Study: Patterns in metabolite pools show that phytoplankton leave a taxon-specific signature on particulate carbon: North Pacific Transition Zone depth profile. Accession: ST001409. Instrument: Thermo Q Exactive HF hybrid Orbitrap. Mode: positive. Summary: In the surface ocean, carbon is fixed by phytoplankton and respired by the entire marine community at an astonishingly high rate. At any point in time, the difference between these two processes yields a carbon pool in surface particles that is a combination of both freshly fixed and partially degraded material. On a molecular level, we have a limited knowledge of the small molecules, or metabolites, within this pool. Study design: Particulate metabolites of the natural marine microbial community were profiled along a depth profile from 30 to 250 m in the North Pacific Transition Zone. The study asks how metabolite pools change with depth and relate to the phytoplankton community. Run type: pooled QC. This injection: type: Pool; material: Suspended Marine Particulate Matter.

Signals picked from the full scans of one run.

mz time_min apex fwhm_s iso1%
227.525 15.01 5.0e4 7 -
279.019 15.01 4.6e4 15 -
222.008 15.03 2.0e5 38 -
251.991 15.03 1.5e5 42 -
379.875 15.03 5.3e4 24 -
116.082 15.03 5.2e4 58 -
126.076 15.03 4.7e4 12 -
220.024 15.05 1.4e5 35 -
340.944 15.05 1.0e5 31 -
216.086 15.05 4.5e4 30 -
163.968 15.06 5.0e4 18 -
339.921 15.06 4.0e4 6 -
382.972 15.06 3.8e4 9 -
85.085 15.06 3.5e4 22 -
262.034 15.09 8.3e4 34 -
108.081 15.10 4.5e4 71 -
96.056 15.10 3.5e4 11 -
189.114 15.12 4.1e4 8 -
264.013 15.13 1.3e5 35 -
126.078 15.13 4.9e4 31 -
167.154 15.13 4.4e4 86 -
195.088 15.15 4.9e4 49 -
279.019 15.15 4.7e4 17 -
521.898 15.15 4.7e4 20 -
184.057 15.15 3.9e4 14 -
86.072 15.15 3.5e4 10 -
147.931 15.15 3.0e4 9 -
477.906 15.16 9.3e4 35 -
115.095 15.16 4.6e4 55 -
209.070 15.16 3.4e4 8 -
283.283 15.18 6.5e4 35 -
379.938 15.18 5.9e4 37 -
581.865 15.18 4.9e4 32 -
217.107 15.18 4.2e4 43 -
157.170 15.18 4.0e4 6 -
464.926 15.18 3.8e4 6 -
223.977 15.20 2.0e5 43 -
325.030 15.20 1.6e5 39 -
194.085 15.20 1.4e5 79 -
381.971 15.20 1.0e5 38 -
261.997 15.20 7.0e4 39 -
397.913 15.20 6.4e4 40 -
472.879 15.20 5.3e4 30 -
121.966 15.20 5.1e4 67 -
365.207 15.20 4.3e4 25 -
205.998 15.20 3.9e4 5 -
256.264 15.20 3.7e4 24 -
223.012 15.20 3.5e4 27 -
263.055 15.21 6.7e4 39 -
151.098 15.21 4.9e4 31 -
150.103 15.21 4.7e4 82 -
160.097 15.21 3.6e4 56 -
190.050 15.21 3.5e4 8 -
266.977 15.23 7.8e4 28 -
327.028 15.23 5.1e4 24 -
277.199 15.23 4.1e4 108 -
170.118 15.23 3.7e4 7 -
199.181 15.23 3.5e4 10 -
328.995 15.24 6.1e4 36 -
312.910 15.24 4.0e4 44 -
205.994 15.24 3.8e4 13 -
342.941 15.24 3.4e4 7 -
322.946 15.26 1.3e5 41 -
260.988 15.26 1.2e5 19 -
322.934 15.26 7.9e4 37 -
258.955 15.26 6.0e4 31 -
263.030 15.26 5.8e4 42 -
278.211 15.26 5.5e4 34 -
373.058 15.26 5.4e4 26 -
193.134 15.26 5.1e4 57 -
206.991 15.26 5.0e4 34 -
281.920 15.26 4.2e4 14 -
141.001 15.26 3.9e4 12 -
313.176 15.26 3.7e4 64 -
128.071 15.26 3.6e4 5 -
122.097 15.26 3.0e4 6 -
168.077 15.27 4.7e4 72 -
163.968 15.27 4.0e4 6 -
153.091 15.27 3.1e4 9 -
327.994 15.29 2.2e5 37 -
299.981 15.29 1.6e5 30 -
304.977 15.29 1.5e5 32 -
115.059 15.29 1.0e5 20 -
286.967 15.29 7.9e4 36 -
400.912 15.29 6.2e4 33 -
101.108 15.29 5.5e4 53 -
399.911 15.29 5.2e4 32 -
84.045 15.29 5.0e4 40 -
227.522 15.29 4.2e4 35 -
210.087 15.29 3.5e4 16 -
244.975 15.30 7.9e4 27 -
287.002 15.30 5.8e4 28 -
84.058 15.30 5.7e4 27 -
226.976 15.30 3.9e4 25 -
144.102 15.30 3.8e4 27 -
98.060 15.30 3.4e4 14 -
105.034 15.30 3.0e4 10 -
224.979 15.32 2.1e5 43 -
458.883 15.32 5.6e4 23 -
388.928 15.32 4.9e4 5 -
155.107 15.32 3.6e4 13 -
105.954 15.35 1.4e5 196 -
306.975 15.35 5.2e4 17 -
326.031 15.35 4.1e4 38 -
205.998 15.35 4.0e4 6 -
116.059 15.35 3.1e4 7 -
312.041 15.36 1.9e5 17 -
145.979 15.36 1.3e5 342 -
468.904 15.36 8.7e4 36 -
329.991 15.36 6.7e4 33 -
243.978 15.36 6.1e4 23 -
364.945 15.36 5.2e4 34 -
266.223 15.36 4.3e4 14 -
261.989 15.36 4.0e4 15 -
190.108 15.36 3.8e4 4 -
195.121 15.36 3.8e4 48 -
115.061 15.39 1.0e5 8 -
189.160 15.39 8.8e4 16 -
223.023 15.39 8.0e4 21 -
135.067 15.39 3.8e4 19 -
60.056 15.39 3.8e4 10 -
279.890 15.39 3.5e4 12 -
523.896 15.39 3.3e4 10 -
115.123 15.39 3.1e4 6 -
470.902 15.41 5.2e4 29 -
403.940 15.41 3.9e4 42 -
128.071 15.41 3.3e4 26 -
288.964 15.41 3.3e4 9 -
199.181 15.42 3.4e4 48 -
127.098 15.42 3.1e4 37 -
153.091 15.44 3.2e4 17 -
85.077 15.45 4.8e4 53 -
122.097 15.48 3.3e4 8 -
187.999 15.50 3.2e4 16 -
187.127 15.50 3.1e4 81 -
122.689 15.51 3.7e4 18 -
134.071 15.51 3.6e4 5 -
175.098 15.51 3.4e4 7 -
168.113 15.51 3.2e4 32 -
183.160 15.51 3.1e4 31 -
473.964 15.53 1.4e5 68 47
181.052 15.53 7.8e4 210 -
115.060 15.53 7.2e4 6 -
158.097 15.53 3.4e4 13 -
282.970 15.54 6.0e4 55 -
213.094 15.54 4.2e4 8 -
76.076 15.54 3.9e4 15 -
157.170 15.54 3.8e4 23 -
72.045 15.56 3.6e4 21 -
232.119 15.56 3.3e4 8 -
164.177 15.56 3.2e4 4 -
152.128 15.56 3.1e4 9 -
469.905 15.57 3.9e4 21 -
159.016 15.57 3.0e4 5 -
105.034 15.59 3.1e4 23 -
96.056 15.62 3.8e4 67 -
137.056 15.62 3.1e4 8 -
153.102 15.63 3.7e4 55 -
210.087 15.65 4.4e4 15 -
155.107 15.65 3.7e4 23 -
289.000 15.65 3.3e4 19 -
243.016 15.65 3.1e4 15 -
475.962 15.66 8.4e4 62 -
115.060 15.66 7.9e4 4 -
139.028 15.66 5.5e4 20 -
138.091 15.66 4.4e4 21 -
142.048 15.68 4.8e4 35 -
189.114 15.69 4.1e4 16 -
133.097 15.69 3.1e4 14 -
95.546 15.71 9.8e4 7 -
147.113 15.71 3.4e4 10 -
249.185 15.71 3.4e4 22 -
354.978 15.71 3.2e4 14 -
165.008 15.72 4.2e4 72 -
137.071 15.72 4.1e4 87 -
60.056 15.72 3.6e4 19 -
159.016 15.74 4.1e4 8 -
185.096 15.74 3.5e4 24 -
364.945 15.74 3.5e4 5 -
170.118 15.74 3.4e4 11 -
82.066 15.74 3.1e4 13 -
120.102 15.74 3.0e4 10 -
134.071 15.75 3.2e4 21 -
341.994 15.77 9.4e4 62 -
223.097 15.77 3.3e4 5 -
312.016 15.77 3.2e4 18 -
183.036 15.78 6.0e4 44 -
343.992 15.78 4.8e4 58 -
342.995 15.78 4.2e4 61 -
139.028 15.78 3.7e4 6 -
447.930 15.78 3.6e4 7 -
429.974 15.80 3.3e4 50 -
339.921 15.83 3.3e4 13 -
65.012 15.83 3.2e4 32 -
432.938 15.83 3.2e4 18 -
122.689 15.84 4.6e4 70 -
167.050 15.86 5.1e4 25 -
210.088 15.86 3.8e4 8 -
128.071 15.86 3.8e4 35 -
469.905 15.86 3.5e4 21 -
